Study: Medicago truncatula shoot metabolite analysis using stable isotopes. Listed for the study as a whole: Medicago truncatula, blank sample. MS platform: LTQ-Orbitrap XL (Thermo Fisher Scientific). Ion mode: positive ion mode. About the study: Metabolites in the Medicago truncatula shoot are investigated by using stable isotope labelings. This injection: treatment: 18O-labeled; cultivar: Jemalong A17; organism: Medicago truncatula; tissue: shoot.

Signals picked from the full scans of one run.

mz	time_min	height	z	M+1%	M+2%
155.132	23.48	1.2e5	-	-	-
397.150	23.48	9.7e4	-	-	-
525.341	23.52	1.5e5	-	-	-
628.315	23.52	1.4e5	-	-	-
631.321	23.52	1.3e5	2	77	-
547.323	23.52	1.2e5	-	-	-
617.236	23.52	1.1e5	-	-	-
485.285	23.52	1.0e5	-	-	-
365.171	23.56	4.8e5	1	19	21
325.153	23.56	3.7e5	1	16	-
385.197	23.56	1.3e5	-	-	-
323.149	23.56	1.3e5	-	-	-
393.201	23.56	9.4e4	-	-	-
699.302	23.59	3.5e5	1	39	-
372.134	23.59	1.6e5	-	-	-
371.132	23.59	1.6e5	2	52	-
722.314	23.59	1.3e5	1	38	-
411.211	23.59	1.2e5	-	-	-
410.229	23.59	1.1e5	-	-	-
634.329	23.59	9.9e4	-	-	-
727.296	23.59	9.7e4	-	-	-
725.292	23.59	9.5e4	-	-	-
230.075	23.62	5.0e5	2	20	-
231.050	23.62	4.2e5	1	9	10
441.174	23.62	3.1e5	1	22	-
135.117	23.62	2.9e5	-	-	-
127.039	23.62	2.0e5	-	-	-
419.192	23.62	1.9e5	-	-	-
374.218	23.62	1.9e5	-	-	-
105.018	23.62	1.6e5	-	-	-
459.143	23.62	1.4e5	1	15	-
517.317	23.62	1.3e5	-	-	-
229.073	23.62	1.3e5	-	-	-
679.370	23.62	1.3e5	-	-	-
705.286	23.62	1.2e5	-	-	-
356.180	23.62	1.2e5	-	-	-
231.077	23.62	1.0e5	-	-	-
377.170	23.62	1.0e5	-	-	-
385.175	23.62	9.4e4	-	-	-
415.160	23.66	3.3e5	1	20	-
453.205	23.66	2.3e5	-	-	-
991.515	23.66	1.9e5	1	49	-
454.206	23.66	1.6e5	1	21	-
1121.554	23.66	1.6e5	1	52	107
581.256	23.66	1.6e5	2	52	-
989.511	23.66	1.5e5	1	55	-
580.254	23.66	1.3e5	2	56	-
1140.585	23.66	1.3e5	1	42	-
1138.580	23.66	1.1e5	1	59	-
551.361	23.66	1.1e5	-	-	-
458.160	23.66	1.0e5	-	-	-
560.200	23.70	5.9e5	1	24	19
543.174	23.70	5.0e5	1	26	16
558.196	23.70	4.1e5	1	30	-
541.169	23.70	3.7e5	1	26	-
450.197	23.70	2.5e5	1	21	-
388.161	23.70	2.1e5	-	-	-
565.156	23.70	1.9e5	1	27	-
550.231	23.70	1.5e5	1	23	-
563.151	23.70	1.4e5	-	-	-
507.152	23.70	1.3e5	-	-	-
539.165	23.70	1.2e5	-	-	-
455.153	23.70	1.2e5	-	-	-
319.120	23.70	1.1e5	-	-	-
556.192	23.70	1.1e5	-	-	-
505.148	23.70	1.1e5	-	-	-
393.116	23.70	9.8e4	-	-	-
186.956	23.73	2.7e5	-	-	-
158.961	23.73	1.9e5	-	-	-
111.020	23.73	1.3e5	-	-	-
319.143	23.73	1.2e5	-	-	-
548.227	23.73	1.0e5	-	-	-
566.201	23.76	6.4e5	1	32	11
185.539	23.76	6.2e5	2	21	-
308.124	23.76	3.7e5	1	11	-
273.087	23.76	3.1e5	1	13	-
564.197	23.76	2.2e5	1	32	-
404.156	23.76	2.2e5	1	19	-
581.188	23.76	1.8e5	-	-	-
310.071	23.76	1.6e5	2	25	-
194.545	23.76	1.3e5	-	-	-
375.050	23.76	1.0e5	-	-	-
245.092	23.76	1.0e5	-	-	-
174.031	23.76	9.6e4	-	-	-
979.213	23.79	4.8e5	1	47	-
433.169	23.79	2.0e5	-	-	-
428.213	23.79	1.3e5	-	-	-
975.205	23.79	1.2e5	1	43	107
949.203	23.83	6.0e5	1	44	32
494.237	23.83	4.0e5	1	18	11
945.194	23.83	3.2e5	1	35	79
209.142	23.83	2.4e5	-	-	-
375.215	23.83	2.3e5	-	-	-
477.211	23.83	2.3e5	1	23	-
373.211	23.83	1.9e5	-	-	-
492.233	23.83	1.7e5	-	-	-
499.193	23.83	1.4e5	-	-	-
213.162	23.83	1.4e5	-	-	-
510.086	23.83	1.2e5	2	51	-
475.206	23.83	1.1e5	-	-	-
